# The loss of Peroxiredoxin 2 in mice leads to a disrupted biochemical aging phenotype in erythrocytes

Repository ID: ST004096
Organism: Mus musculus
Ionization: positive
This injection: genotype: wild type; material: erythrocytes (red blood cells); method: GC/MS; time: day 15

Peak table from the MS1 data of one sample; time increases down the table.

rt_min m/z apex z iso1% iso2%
16.17 280.1 1.2e5 - - -
16.18 268.2 6.6e4 - - -
16.18 340.5 1.4e5 - - -
16.19 59.1 1.1e5 - - -
16.19 251.1 1.0e5 - - -
16.19 163.3 7.0e4 - - -
16.19 134.0 6.5e4 - - -
16.19 311.1 6.3e4 - - -
16.19 203.2 6.0e4 - - -
16.20 77.0 8.2e4 - - -
16.21 220.7 1.1e5 - - -
16.21 343.1 1.1e5 - - -
16.21 401.2 7.7e4 - - -
16.21 205.2 1.3e5 - - -
16.21 72.1 1.1e5 - - -
16.21 248.9 7.6e4 - - -
16.21 77.9 6.8e4 - - -
16.21 197.2 6.4e4 - - -
16.21 135.1 8.2e4 - - -
16.22 97.1 7.1e4 - - -
16.23 325.0 1.7e5 - - -
16.23 354.8 1.2e5 - - -
16.24 72.4 1.9e5 - - -
16.24 146.5 1.4e5 - - -
16.25 280.5 1.4e5 - - -
16.26 117.2 8.0e4 - - -
16.26 203.0 6.5e4 - - -
16.26 340.6 1.5e5 - - -
16.27 145.1 6.7e4 - - -
16.27 148.1 1.4e5 - - -
16.28 295.2 6.7e4 - - -
16.28 249.1 8.4e4 - - -
16.28 95.2 6.4e4 - - -
16.28 206.0 2.2e5 - - -
16.28 204.0 8.1e4 - - -
16.29 324.6 1.1e5 - - -
16.29 205.5 1.6e5 - - -
16.29 265.2 1.0e5 - - -
16.29 131.2 8.8e4 - - -
16.30 415.0 1.3e5 - - -
